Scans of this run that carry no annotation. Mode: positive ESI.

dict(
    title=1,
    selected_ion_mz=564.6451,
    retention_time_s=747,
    peak_list={561.5300: 2, 564.6429: 100}
)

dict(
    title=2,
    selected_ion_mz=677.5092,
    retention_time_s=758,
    peak_list={675.4995: 9, 677.5082: 100}
)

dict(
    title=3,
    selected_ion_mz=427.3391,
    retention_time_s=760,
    peak_list={425.2861: 2, 425.3560: 2, 427.3398: 100}
)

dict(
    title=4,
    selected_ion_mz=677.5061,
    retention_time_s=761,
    peak_list={674.4522: 6, 674.4876: 7, 674.5250: 8, 675.5079: 22, 677.5065: 100}
)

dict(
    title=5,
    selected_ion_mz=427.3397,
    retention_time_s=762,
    peak_list={425.3595: 3, 427.3390: 100}
)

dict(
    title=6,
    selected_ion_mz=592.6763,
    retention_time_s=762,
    peak_list={396.4533: 3, 589.4272: 4, 592.6757: 100}
)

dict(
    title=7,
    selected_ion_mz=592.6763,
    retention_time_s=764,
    peak_list={589.4274: 5, 592.6736: 100}
)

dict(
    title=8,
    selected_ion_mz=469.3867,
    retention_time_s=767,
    peak_list={466.5309: 6, 467.5399: 5, 469.3871: 100}
)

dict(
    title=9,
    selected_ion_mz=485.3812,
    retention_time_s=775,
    peak_list={485.3817: 100}
)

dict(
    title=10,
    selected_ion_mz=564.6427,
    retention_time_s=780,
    peak_list={561.3160: 3, 561.4014: 4, 564.6450: 100}
)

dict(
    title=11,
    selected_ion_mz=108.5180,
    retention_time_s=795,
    peak_list={57.9381: 44, 72.9380: 33, 87.0038: 23, 88.0051: 21, 90.9479: 58, 92.9487: 20, 97.0099: 62, 99.9480: 100, 101.9487: 40, 102.9566: 19, 106.0152: 25}
)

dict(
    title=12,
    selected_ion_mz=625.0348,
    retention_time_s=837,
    peak_list={477.9883: 4, 540.0057: 10, 558.0161: 4, 622.0292: 100, 623.0314: 17}
)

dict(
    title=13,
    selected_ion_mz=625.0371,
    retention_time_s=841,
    peak_list={475.9945: 2, 477.9890: 4, 540.0059: 11, 558.0159: 4, 622.0285: 100, 623.0316: 17}
)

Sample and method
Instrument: maXis
Run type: blank
Method: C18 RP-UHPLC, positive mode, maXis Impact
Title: GFOP - Food - Plate6 chocolate tea egg
